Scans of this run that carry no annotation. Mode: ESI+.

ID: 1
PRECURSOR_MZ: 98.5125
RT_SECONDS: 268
{82.991, 18%} {86.006, 22%} {87.005, 100%} {96.009, 48%} {96.897, 9%}
//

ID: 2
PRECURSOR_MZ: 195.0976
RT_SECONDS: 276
{81.072, 19%} {93.070, 13%} {98.973, 12%} {113.939, 16%} {115.007, 9%}
{118.074, 16%} {124.091, 16%} {130.891, 16%} {132.970, 10%} {135.046, 54%}
{135.114, 16%} {138.065, 35%} {148.111, 16%} {150.937, 13%} {154.055, 18%}
{154.120, 10%} {156.067, 23%} {159.017, 16%} {171.972, 15%} {172.042, 22%}
{180.057, 30%} {189.055, 10%} {195.095, 100%}
//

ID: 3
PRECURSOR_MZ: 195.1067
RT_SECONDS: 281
{84.936, 17%} {89.061, 8%} {94.019, 25%} {98.980, 16%} {99.988, 18%}
{111.082, 16%} {116.994, 22%} {123.038, 29%} {135.045, 100%} {135.076, 18%}
{137.036, 15%} {137.053, 18%} {139.049, 16%} {140.959, 18%} {149.119, 18%}
{152.961, 15%} {158.966, 11%} {158.991, 15%} {159.011, 18%} {166.010, 12%}
{167.091, 27%} {168.979, 17%} {172.990, 31%} {184.095, 17%} {189.031, 13%}
//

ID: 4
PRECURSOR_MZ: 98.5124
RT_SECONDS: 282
{77.999, 22%} {79.000, 7%} {85.022, 21%} {87.003, 100%} {96.004, 4%}
//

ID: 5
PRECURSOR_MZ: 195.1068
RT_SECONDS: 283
{80.950, 37%} {89.058, 29%} {98.980, 13%} {135.045, 100%} {138.057, 24%}
{149.023, 44%} {149.137, 22%} {151.115, 28%} {156.093, 21%} {159.019, 33%}
{164.078, 34%} {177.096, 28%}
//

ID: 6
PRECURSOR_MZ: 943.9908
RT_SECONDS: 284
{80.951, 8%} {100.917, 7%} {136.086, 7%} {145.027, 7%} {171.103, 7%}
{187.075, 7%} {220.878, 7%} {233.128, 7%} {239.081, 7%} {299.140, 8%}
{349.138, 7%} {372.934, 7%} {375.058, 7%} {395.937, 9%} {420.204, 10%}
{508.998, 9%} {565.244, 8%} {569.212, 7%} {694.977, 9%} {703.109, 8%}
{733.630, 9%} {783.008, 8%} {857.142, 7%} {892.871, 7%} {906.462, 7%}
{916.544, 9%} {937.486, 8%} {943.990, 100%}
//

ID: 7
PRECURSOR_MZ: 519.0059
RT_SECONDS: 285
{89.059, 13%} {151.133, 15%} {182.085, 19%} {184.075, 14%} {221.025, 18%}
{223.168, 15%} {235.049, 15%} {239.891, 15%} {260.970, 12%} {296.955, 12%}
{299.921, 21%} {345.129, 17%} {385.990, 20%} {389.102, 14%} {398.857, 12%}
{425.067, 14%} {430.443, 12%} {442.490, 18%} {443.138, 15%} {451.676, 21%}
{453.011, 12%} {453.067, 15%} {498.487, 15%} {498.516, 16%} {498.711, 19%}
{507.497, 100%} {508.000, 33%} {510.500, 14%}
//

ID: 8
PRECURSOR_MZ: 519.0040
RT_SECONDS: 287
{103.039, 11%} {121.012, 12%} {151.019, 14%} {164.919, 11%} {166.027, 11%}
{177.021, 11%} {196.105, 12%} {203.068, 11%} {214.886, 14%} {252.036, 12%}
{261.121, 12%} {280.130, 12%} {319.965, 13%} {337.083, 11%} {337.202, 13%}
{342.916, 13%} {342.979, 13%} {353.991, 12%} {387.103, 12%} {395.477, 13%}
{442.983, 19%} {451.486, 14%} {455.540, 12%} {459.079, 15%} {498.488, 55%}
{507.498, 100%} {516.504, 35%} {516.877, 11%}
//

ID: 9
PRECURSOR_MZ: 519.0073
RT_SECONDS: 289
{98.063, 11%} {115.068, 9%} {149.949, 9%} {189.041, 10%} {248.995, 11%}
{270.962, 9%} {285.176, 9%} {299.162, 10%} {303.182, 10%} {321.922, 11%}
{327.219, 9%} {337.100, 13%} {339.662, 9%} {359.148, 13%} {366.127, 10%}
{373.995, 10%} {401.202, 9%} {417.436, 15%} {434.164, 11%} {444.766, 13%}
{451.483, 30%} {455.732, 10%} {481.267, 13%} {489.489, 10%} {498.487, 53%}
{498.663, 21%} {507.495, 100%} {508.000, 15%}
//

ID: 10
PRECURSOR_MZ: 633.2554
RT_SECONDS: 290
{79.018, 14%} {86.095, 16%} {174.091, 50%} {175.097, 16%} {189.042, 15%}
{189.103, 38%} {216.074, 14%} {239.091, 17%} {245.124, 14%} {252.126, 13%}
{255.113, 30%} {269.125, 18%} {270.140, 14%} {272.112, 17%} {283.112, 31%}
{295.042, 14%} {299.139, 40%} {301.120, 27%} {326.969, 17%} {328.156, 20%}
{333.149, 18%} {386.849, 14%} {398.181, 17%} {422.965, 19%} {423.315, 16%}
{462.029, 14%} {525.210, 15%} {633.262, 100%}
//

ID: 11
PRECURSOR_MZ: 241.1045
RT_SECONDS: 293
{121.092, 12%} {126.977, 8%} {139.110, 7%} {141.957, 21%} {144.960, 7%}
{149.137, 11%} {159.048, 9%} {159.962, 9%} {161.026, 10%} {167.959, 9%}
{176.983, 10%} {177.980, 9%} {181.083, 9%} {185.009, 6%} {185.985, 17%}
{194.007, 11%} {195.123, 14%} {201.050, 4%} {205.115, 10%} {211.060, 8%}
{225.152, 6%} {231.017, 12%} {241.101, 100%}
//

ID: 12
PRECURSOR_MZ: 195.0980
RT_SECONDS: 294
{84.963, 100%} {86.023, 52%} {113.939, 38%} {117.000, 49%} {132.971, 19%}
{135.045, 67%} {138.067, 81%} {140.107, 18%} {152.122, 52%} {157.019, 81%}
{162.058, 53%} {167.030, 38%} {168.098, 53%}
//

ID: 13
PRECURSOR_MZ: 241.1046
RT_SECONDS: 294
{81.070, 14%} {97.967, 7%} {120.980, 8%} {140.006, 7%} {141.089, 8%}
{144.051, 8%} {152.984, 10%} {157.003, 7%} {164.987, 8%} {177.009, 7%}
{178.999, 9%} {180.950, 7%} {181.047, 9%} {181.127, 15%} {182.154, 6%}
{185.972, 4%} {224.163, 8%} {238.946, 9%} {241.105, 100%}
//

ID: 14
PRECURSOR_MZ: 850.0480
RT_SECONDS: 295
{106.903, 3%} {155.000, 7%} {165.947, 3%} {175.990, 6%} {212.914, 4%}
{221.107, 4%} {240.813, 5%} {245.939, 4%} {256.966, 6%} {293.222, 5%}
{297.934, 7%} {299.928, 5%} {319.700, 4%} {471.947, 4%} {544.419, 5%}
{563.494, 4%} {648.889, 4%} {652.921, 5%} {655.975, 4%} {675.975, 10%}
{736.487, 4%} {752.897, 5%} {771.903, 4%} {807.664, 4%} {808.002, 100%}
{808.996, 16%} {847.373, 6%} {850.050, 16%}
//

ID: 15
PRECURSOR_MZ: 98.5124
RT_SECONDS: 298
{78.001, 12%} {85.025, 9%} {87.004, 100%} {88.024, 15%} {90.954, 10%}
{94.031, 14%} {96.009, 40%} {96.079, 12%} {96.100, 9%}
//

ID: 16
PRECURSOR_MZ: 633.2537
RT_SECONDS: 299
{83.022, 20%} {86.097, 13%} {87.104, 10%} {101.025, 14%} {104.105, 9%}
{124.993, 10%} {134.967, 15%} {136.922, 9%} {144.082, 12%} {173.105, 9%}
{174.092, 42%} {188.103, 9%} {189.105, 37%} {231.107, 9%} {255.114, 30%}
{283.112, 16%} {295.243, 14%} {299.140, 29%} {302.125, 10%} {315.140, 15%}
{333.142, 25%} {381.327, 10%} {382.325, 14%} {430.866, 10%} {458.113, 10%}
{553.084, 10%} {594.366, 10%} {633.253, 100%}
//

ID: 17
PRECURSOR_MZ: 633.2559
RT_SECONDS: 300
{120.058, 10%} {125.097, 13%} {160.082, 10%} {168.081, 17%} {174.093, 43%}
{175.093, 18%} {180.947, 12%} {190.112, 11%} {191.119, 20%} {207.094, 19%}
{242.090, 11%} {243.114, 23%} {255.112, 26%} {259.107, 11%} {271.156, 17%}
{297.128, 12%} {301.121, 23%} {301.153, 10%} {315.131, 21%} {341.086, 12%}
{368.926, 14%} {369.094, 12%} {418.047, 13%} {468.175, 12%} {515.965, 11%}
{540.687, 12%} {624.061, 15%} {633.256, 100%}
//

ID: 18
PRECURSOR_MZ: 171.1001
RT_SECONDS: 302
{97.015, 15%} {97.103, 9%} {102.948, 10%} {108.917, 12%} {110.010, 10%}
{110.074, 11%} {112.085, 11%} {115.052, 11%} {115.941, 7%} {124.075, 12%}
{129.022, 12%} {129.936, 13%} {130.091, 10%} {131.928, 10%} {150.013, 11%}
{154.103, 14%} {165.041, 5%} {171.099, 100%}
//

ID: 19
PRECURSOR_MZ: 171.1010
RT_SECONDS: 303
{83.085, 13%} {85.961, 15%} {101.966, 13%} {109.100, 13%} {111.075, 10%}
{111.117, 14%} {118.999, 9%} {131.935, 24%} {132.002, 12%} {137.057, 14%}
{146.995, 11%} {149.943, 15%} {153.096, 25%} {158.960, 15%} {162.009, 15%}
{171.097, 100%}
//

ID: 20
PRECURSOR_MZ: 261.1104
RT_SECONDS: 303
{118.944, 11%} {119.000, 12%} {125.057, 12%} {153.026, 15%} {178.933, 10%}
{194.012, 18%} {199.116, 12%} {203.007, 12%} {216.958, 14%} {218.069, 11%}
{221.008, 10%} {227.037, 18%} {231.079, 15%} {237.044, 12%} {238.152, 14%}
{258.041, 14%} {261.114, 100%}
//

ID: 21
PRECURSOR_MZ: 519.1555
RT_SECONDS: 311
{127.056, 15%} {163.047, 14%} {181.050, 36%} {181.096, 15%} {207.069, 16%}
{223.057, 15%} {223.094, 25%} {235.063, 67%} {236.065, 16%} {239.060, 14%}
{253.077, 53%} {255.080, 27%} {263.087, 14%} {271.089, 100%} {272.088, 18%}
{279.156, 14%} {297.061, 16%} {315.072, 53%} {394.173, 16%} {398.059, 15%}
{432.178, 28%} {433.178, 15%} {463.988, 15%} {475.164, 50%} {481.487, 15%}
{498.496, 22%} {507.495, 69%} {519.151, 46%}
//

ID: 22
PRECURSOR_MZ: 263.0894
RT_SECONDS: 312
{123.083, 7%} {152.144, 11%} {193.030, 4%} {209.047, 10%} {222.983, 7%}
{225.117, 11%} {231.106, 8%} {235.064, 6%} {238.056, 11%} {261.004, 5%}
{261.127, 8%} {263.091, 100%}
//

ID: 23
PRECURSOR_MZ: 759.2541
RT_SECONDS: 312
{129.102, 21%} {153.108, 14%} {181.041, 13%} {210.080, 12%} {228.184, 15%}
{230.150, 12%} {235.065, 81%} {241.078, 16%} {245.107, 21%} {253.076, 92%}
{254.080, 13%} {263.092, 12%} {271.086, 95%} {272.091, 12%} {298.065, 12%}
{304.984, 12%} {315.072, 19%} {432.190, 12%} {504.998, 13%} {519.157, 100%}
{520.168, 18%} {524.069, 12%} {537.162, 24%} {538.169, 22%} {538.202, 14%}
{636.016, 13%} {644.090, 14%} {684.580, 22%}
//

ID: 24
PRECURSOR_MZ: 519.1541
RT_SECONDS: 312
{167.040, 19%} {175.069, 15%} {181.090, 22%} {197.081, 17%} {235.062, 24%}
{250.912, 19%} {253.074, 31%} {254.079, 17%} {257.066, 17%} {263.089, 28%}
{265.160, 15%} {271.085, 47%} {272.094, 26%} {285.135, 15%} {297.036, 15%}
{315.068, 19%} {342.650, 25%} {375.095, 15%} {406.068, 17%} {415.347, 18%}
{451.487, 18%} {457.003, 15%} {475.166, 42%} {498.484, 23%} {507.494, 100%}
{516.274, 16%} {516.483, 16%} {517.339, 15%}
//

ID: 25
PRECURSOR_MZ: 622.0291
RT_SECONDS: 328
{125.992, 3%} {158.086, 2%} {164.961, 2%} {186.963, 3%} {191.956, 2%}
{227.924, 2%} {229.919, 2%} {243.945, 2%} {245.937, 3%} {246.920, 3%}
{247.929, 2%} {248.917, 2%} {252.930, 2%} {267.935, 2%} {269.940, 2%}
{287.941, 2%} {290.930, 2%} {291.935, 2%} {309.946, 3%} {310.928, 2%}
{414.301, 3%} {414.980, 2%} {477.983, 3%} {492.969, 2%} {540.009, 10%}
{541.014, 2%} {558.020, 3%} {622.029, 100%}
//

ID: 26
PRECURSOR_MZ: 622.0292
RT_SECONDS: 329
{76.041, 5%} {133.104, 4%} {159.115, 5%} {177.129, 7%} {225.929, 4%}
{229.174, 3%} {243.945, 5%} {245.937, 4%} {248.917, 3%} {267.942, 8%}
{269.935, 4%} {271.934, 5%} {339.268, 6%} {340.272, 4%} {351.955, 3%}
{357.276, 4%} {373.963, 4%} {393.971, 10%} {402.303, 4%} {414.300, 6%}
{432.314, 21%} {450.318, 7%} {456.001, 3%} {475.990, 4%} {477.995, 6%}
{540.001, 11%} {558.022, 4%} {622.030, 100%}
//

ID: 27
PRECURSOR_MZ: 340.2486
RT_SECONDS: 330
{83.020, 14%} {85.029, 58%} {93.074, 20%} {98.977, 12%} {115.054, 14%}
{119.083, 18%} {124.088, 15%} {127.044, 28%} {144.098, 14%} {164.151, 10%}
{169.083, 14%} {176.943, 14%} {179.139, 11%} {185.121, 15%} {186.921, 15%}
{195.116, 14%} {239.113, 13%} {253.125, 14%} {261.185, 12%} {263.178, 17%}
{279.157, 16%} {280.159, 11%} {281.191, 11%} {295.134, 18%} {299.187, 13%}
{321.238, 18%} {338.219, 14%} {340.251, 100%}
//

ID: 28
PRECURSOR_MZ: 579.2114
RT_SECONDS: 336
{182.057, 6%} {184.075, 16%} {209.080, 13%} {210.872, 7%} {213.086, 7%}
{245.098, 9%} {357.126, 7%} {384.307, 7%} {385.171, 32%} {386.176, 9%}
{403.180, 100%} {404.178, 29%} {405.189, 13%} {407.354, 10%} {421.190, 42%}
{445.197, 22%} {447.203, 9%} {459.099, 9%} {459.174, 9%} {497.173, 7%}
{522.999, 10%} {547.212, 7%} {558.310, 18%} {559.334, 7%} {561.232, 7%}
{563.224, 7%} {576.330, 21%} {579.213, 42%}
//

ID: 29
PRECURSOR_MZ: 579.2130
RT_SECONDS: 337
{133.842, 11%} {139.007, 10%} {184.071, 11%} {217.074, 6%} {217.120, 7%}
{223.138, 7%} {259.116, 8%} {295.121, 8%} {337.836, 7%} {361.161, 9%}
{381.869, 10%} {384.659, 7%} {385.169, 7%} {394.194, 18%} {396.226, 8%}
{403.180, 100%} {404.178, 11%} {412.049, 7%} {421.194, 24%} {437.158, 8%}
{477.183, 7%} {482.202, 7%} {538.279, 10%} {552.155, 7%} {558.318, 8%}
{558.351, 7%} {560.326, 7%} {562.547, 9%}
//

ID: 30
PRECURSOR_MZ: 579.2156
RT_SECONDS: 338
{117.000, 12%} {118.067, 14%} {147.112, 14%} {152.066, 16%} {163.004, 12%}
{184.067, 32%} {202.985, 16%} {237.070, 14%} {279.088, 18%} {322.114, 13%}
{335.131, 13%} {349.064, 20%} {350.944, 12%} {370.152, 13%} {385.176, 38%}
{386.185, 14%} {403.178, 100%} {404.190, 28%} {419.150, 13%} {421.185, 23%}
{431.092, 18%} {439.068, 14%} {468.015, 14%} {508.948, 14%} {515.009, 13%}
{533.247, 13%} {541.265, 12%} {579.216, 23%}
//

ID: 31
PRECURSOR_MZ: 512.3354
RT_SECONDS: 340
{76.040, 9%} {104.112, 7%} {105.113, 4%} {117.067, 4%} {124.997, 5%}
{147.114, 4%} {176.105, 4%} {184.073, 100%} {185.074, 11%} {205.088, 5%}
{215.043, 4%} {229.075, 4%} {247.057, 5%} {257.087, 5%} {259.029, 4%}
{261.069, 4%} {279.203, 5%} {302.118, 5%} {303.177, 5%} {325.169, 5%}
{361.028, 5%} {403.051, 5%} {450.857, 4%} {462.124, 5%} {489.139, 5%}
{489.295, 4%} {494.318, 5%} {512.339, 52%}
//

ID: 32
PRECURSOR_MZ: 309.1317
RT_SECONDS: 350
{93.068, 9%} {121.009, 7%} {133.063, 5%} {171.012, 7%} {177.122, 6%}
{198.111, 3%} {201.077, 6%} {203.108, 8%} {217.967, 8%} {238.882, 15%}
{241.088, 6%} {242.998, 12%} {243.101, 5%} {245.883, 4%} {247.047, 4%}
{248.965, 5%} {251.097, 8%} {253.192, 9%} {257.041, 11%} {263.084, 3%}
{263.124, 7%} {285.886, 7%} {309.132, 100%}
//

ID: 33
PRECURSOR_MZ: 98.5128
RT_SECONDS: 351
{78.000, 35%} {87.005, 100%} {96.010, 13%}
//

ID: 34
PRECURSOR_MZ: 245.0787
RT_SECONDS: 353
{99.042, 7%} {115.035, 4%} {115.078, 13%} {117.001, 7%} {124.088, 8%}
{124.116, 6%} {142.920, 11%} {144.990, 9%} {153.955, 9%} {173.115, 4%}
{181.922, 4%} {185.194, 3%} {185.817, 3%} {197.034, 7%} {203.087, 9%}
{205.037, 11%} {210.855, 8%} {211.139, 8%} {228.120, 7%} {238.969, 7%}
{241.743, 3%} {245.081, 100%}
//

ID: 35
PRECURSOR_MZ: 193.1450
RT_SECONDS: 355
{81.069, 13%} {82.058, 14%} {83.073, 100%} {84.081, 12%} {90.030, 11%}
{98.990, 10%} {105.071, 15%} {110.093, 22%} {114.132, 15%} {138.125, 5%}
{151.116, 21%} {153.938, 15%} {161.086, 24%} {169.006, 18%} {169.955, 9%}
{170.944, 13%} {175.114, 15%} {177.081, 17%}
//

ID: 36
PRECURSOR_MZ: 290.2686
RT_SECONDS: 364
{109.101, 11%} {127.146, 11%} {139.006, 13%} {141.002, 14%} {152.995, 8%}
{162.969, 18%} {205.120, 15%} {207.983, 10%} {213.056, 15%} {227.181, 17%}
{228.237, 13%} {236.169, 13%} {242.246, 100%} {243.256, 21%} {247.083, 15%}
{250.945, 16%} {253.052, 24%} {254.991, 11%} {257.185, 18%} {262.908, 18%}
{266.838, 18%} {271.218, 9%} {272.287, 21%} {288.301, 15%}
//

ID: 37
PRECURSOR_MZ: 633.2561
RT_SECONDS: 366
{104.109, 7%} {148.068, 8%} {162.055, 7%} {164.924, 9%} {190.088, 10%}
{196.102, 9%} {199.032, 10%} {205.096, 15%} {213.140, 9%} {226.114, 8%}
{235.072, 8%} {239.120, 7%} {249.102, 10%} {253.130, 9%} {255.104, 9%}
{257.128, 10%} {264.026, 8%} {299.141, 30%} {300.140, 10%} {327.138, 9%}
{441.300, 8%} {454.191, 8%} {456.161, 8%} {456.532, 10%} {530.893, 10%}
{554.997, 8%} {593.579, 10%} {633.258, 100%}
//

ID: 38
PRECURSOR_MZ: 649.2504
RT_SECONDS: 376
{168.081, 3%} {195.095, 3%} {211.140, 3%} {212.100, 3%} {224.098, 3%}
{225.103, 6%} {239.117, 9%} {240.124, 8%} {253.131, 3%} {255.112, 6%}
{255.151, 5%} {256.124, 4%} {257.131, 4%} {282.140, 3%} {283.109, 4%}
{299.140, 100%} {299.222, 3%} {300.147, 20%} {301.117, 5%} {326.127, 10%}
{327.132, 5%} {328.140, 5%} {412.169, 3%} {428.158, 12%} {429.160, 7%}
{473.187, 3%} {603.628, 3%} {649.253, 60%}
//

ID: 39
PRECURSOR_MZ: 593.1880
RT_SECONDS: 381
{268.071, 23%} {325.153, 40%} {339.129, 26%} {343.158, 44%} {357.140, 32%}
{361.168, 62%} {362.178, 26%} {372.112, 21%} {375.153, 46%} {379.177, 40%}
{380.182, 20%} {389.159, 36%} {407.176, 45%} {411.175, 21%} {413.167, 37%}
{415.178, 20%} {425.183, 40%} {431.148, 37%} {431.194, 44%} {432.175, 20%}
{467.196, 26%} {471.176, 21%} {474.020, 20%} {477.176, 22%} {501.955, 26%}
{505.170, 30%} {506.195, 20%} {565.193, 100%}
//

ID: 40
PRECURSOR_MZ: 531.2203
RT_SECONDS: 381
{104.108, 3%} {115.068, 2%} {155.049, 2%} {166.061, 2%} {184.074, 9%}
{194.019, 2%} {195.030, 2%} {205.126, 3%} {217.123, 3%} {226.095, 3%}
{241.190, 3%} {288.199, 2%} {309.134, 3%} {309.182, 21%} {311.201, 2%}
{338.116, 2%} {355.188, 28%} {356.182, 6%} {356.236, 2%} {379.181, 3%}
{435.156, 2%} {465.251, 2%} {486.219, 2%} {498.486, 2%} {505.717, 2%}
{508.509, 2%} {528.703, 3%} {531.220, 100%}
//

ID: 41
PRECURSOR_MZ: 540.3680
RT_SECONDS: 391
{104.108, 33%} {125.003, 7%} {151.079, 8%} {184.043, 8%} {184.075, 95%}
{185.074, 6%} {186.994, 7%} {231.922, 8%} {256.006, 8%} {258.045, 6%}
{295.124, 10%} {317.966, 7%} {340.039, 7%} {340.289, 7%} {341.170, 9%}
{355.058, 8%} {453.245, 7%} {457.150, 6%} {480.482, 7%} {498.488, 39%}
{498.609, 6%} {498.719, 7%} {499.497, 7%} {500.500, 7%} {507.497, 27%}
{519.013, 13%} {538.344, 8%} {540.362, 100%}
//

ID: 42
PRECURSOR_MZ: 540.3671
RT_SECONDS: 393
{86.094, 13%} {104.106, 38%} {131.979, 11%} {184.073, 100%} {185.065, 19%}
{186.991, 11%} {247.082, 11%} {247.928, 19%} {249.936, 11%} {271.952, 11%}
{300.061, 11%} {321.213, 9%} {388.836, 9%} {405.157, 11%} {419.209, 9%}
{431.043, 9%} {451.513, 18%} {464.334, 11%} {480.982, 9%} {497.152, 10%}
{498.496, 20%} {501.174, 9%} {503.270, 9%} {507.508, 25%} {507.998, 36%}
{522.349, 22%} {526.308, 12%} {540.363, 77%}
//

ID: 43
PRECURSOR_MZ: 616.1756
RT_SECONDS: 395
{168.992, 6%} {177.114, 9%} {227.930, 6%} {245.937, 16%} {269.931, 7%}
{300.990, 7%} {301.092, 8%} {324.034, 7%} {415.099, 8%} {429.492, 7%}
{434.267, 6%} {449.219, 6%} {482.123, 12%} {483.141, 8%} {484.130, 11%}
{493.127, 6%} {496.137, 9%} {497.141, 10%} {497.242, 6%} {498.151, 40%}
{505.270, 8%} {519.984, 6%} {532.746, 6%} {557.159, 31%} {557.227, 6%}
{558.165, 10%} {580.748, 6%} {616.176, 100%}
//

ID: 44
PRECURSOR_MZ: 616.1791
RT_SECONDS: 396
{84.083, 10%} {100.946, 6%} {182.891, 6%} {193.988, 9%} {228.915, 6%}
{243.004, 6%} {246.983, 7%} {269.938, 6%} {289.891, 7%} {303.232, 6%}
{310.952, 8%} {319.937, 8%} {365.095, 6%} {370.965, 6%} {393.132, 6%}
{403.926, 9%} {422.834, 7%} {455.177, 8%} {465.946, 7%} {497.141, 25%}
{498.139, 23%} {498.179, 10%} {499.151, 13%} {557.167, 23%} {558.172, 28%}
{602.086, 6%} {614.186, 9%} {616.188, 100%}
//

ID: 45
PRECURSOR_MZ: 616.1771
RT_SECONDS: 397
{84.044, 6%} {97.106, 6%} {184.071, 7%} {225.931, 6%} {250.919, 6%}
{253.939, 8%} {262.281, 7%} {290.924, 6%} {326.979, 6%} {347.224, 8%}
{393.147, 6%} {397.195, 5%} {431.989, 6%} {469.108, 6%} {472.325, 9%}
{497.149, 16%} {498.148, 45%} {499.159, 7%} {501.165, 6%} {511.472, 7%}
{511.854, 6%} {540.004, 11%} {540.771, 6%} {557.165, 37%} {558.172, 20%}
{558.303, 6%} {614.200, 7%} {616.176, 100%}
//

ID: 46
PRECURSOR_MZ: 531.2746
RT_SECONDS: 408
{83.050, 2%} {107.086, 2%} {111.044, 4%} {118.085, 20%} {119.086, 100%}
{120.090, 11%} {133.066, 9%} {135.081, 6%} {163.137, 3%} {171.116, 2%}
{235.955, 2%} {243.099, 5%} {244.110, 2%} {245.118, 2%} {263.128, 5%}
{264.140, 6%} {268.922, 2%} {286.232, 2%} {307.119, 4%} {395.036, 2%}
{397.196, 5%} {411.181, 3%} {415.214, 2%} {449.537, 2%} {493.244, 3%}
{521.269, 3%} {531.277, 15%}
//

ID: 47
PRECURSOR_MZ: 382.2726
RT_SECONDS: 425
{81.072, 19%} {87.046, 12%} {105.073, 10%} {118.918, 7%} {127.109, 9%}
{131.093, 11%} {137.063, 12%} {140.011, 8%} {169.100, 9%} {194.922, 7%}
{204.838, 7%} {211.234, 8%} {224.908, 7%} {249.969, 8%} {264.268, 9%}
{266.283, 74%} {266.787, 7%} {267.285, 9%} {284.108, 9%} {284.298, 100%}
{285.294, 12%} {286.291, 8%} {306.952, 8%} {321.204, 7%} {347.254, 7%}
{348.256, 8%} {364.261, 14%} {382.275, 85%}
//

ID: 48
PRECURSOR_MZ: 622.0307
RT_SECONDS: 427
{135.004, 3%} {154.939, 3%} {162.964, 3%} {166.954, 4%} {167.939, 3%}
{184.967, 4%} {204.976, 5%} {212.920, 4%} {226.916, 4%} {227.986, 3%}
{243.942, 3%} {245.937, 9%} {248.982, 5%} {274.932, 3%} {290.928, 5%}
{291.942, 3%} {293.095, 3%} {323.244, 3%} {328.015, 3%} {331.950, 3%}
{370.920, 3%} {398.243, 3%} {403.154, 4%} {427.095, 3%} {457.984, 3%}
{540.005, 22%} {541.021, 6%} {622.031, 100%}
//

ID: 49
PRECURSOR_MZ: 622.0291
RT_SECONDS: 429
{170.970, 3%} {206.970, 6%} {210.920, 3%} {212.913, 4%} {228.911, 7%}
{232.926, 4%} {247.931, 4%} {248.913, 4%} {267.943, 6%} {274.932, 8%}
{287.952, 6%} {289.943, 5%} {301.094, 4%} {306.946, 4%} {331.956, 3%}
{333.949, 4%} {354.939, 3%} {359.255, 4%} {371.228, 3%} {375.025, 3%}
{477.994, 11%} {478.980, 3%} {505.224, 6%} {540.014, 12%} {558.017, 5%}
{564.302, 4%} {579.765, 3%} {622.028, 100%}
//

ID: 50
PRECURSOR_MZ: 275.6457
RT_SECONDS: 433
{81.070, 48%} {83.086, 55%} {85.063, 86%} {108.085, 69%} {111.044, 52%}
{121.105, 72%} {125.060, 59%} {129.020, 58%} {149.137, 62%} {151.098, 61%}
{154.941, 52%} {154.985, 66%} {162.942, 59%} {163.016, 53%} {183.048, 59%}
{183.117, 56%} {187.112, 50%} {193.119, 52%} {199.131, 47%} {203.084, 50%}
{206.922, 56%} {228.979, 59%} {246.098, 100%} {252.958, 47%} {257.148, 78%}
{258.045, 59%} {260.093, 58%} {269.065, 77%}
//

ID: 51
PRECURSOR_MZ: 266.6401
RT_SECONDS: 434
{83.083, 48%} {86.098, 87%} {87.096, 22%} {104.108, 79%} {112.991, 57%}
{113.022, 21%} {118.922, 51%} {122.915, 26%} {125.000, 65%} {131.002, 41%}
{133.102, 21%} {136.930, 90%} {162.947, 73%} {167.045, 27%} {171.031, 23%}
{179.108, 21%} {180.958, 28%} {184.074, 100%} {185.076, 22%} {185.128, 24%}
{192.954, 26%} {194.120, 29%} {224.090, 22%} {224.807, 24%} {240.102, 67%}
{244.029, 22%} {246.115, 29%} {264.138, 28%}
//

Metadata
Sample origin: Homo sapiens
MS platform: maXis 4G
Preparation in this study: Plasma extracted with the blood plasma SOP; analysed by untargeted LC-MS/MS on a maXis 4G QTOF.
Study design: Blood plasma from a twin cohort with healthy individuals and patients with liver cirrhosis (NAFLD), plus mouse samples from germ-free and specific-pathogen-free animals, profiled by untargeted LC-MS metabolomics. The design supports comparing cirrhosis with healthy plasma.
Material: blood plasma
Clinical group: healthy
Title: Nobel twin study blood plasma
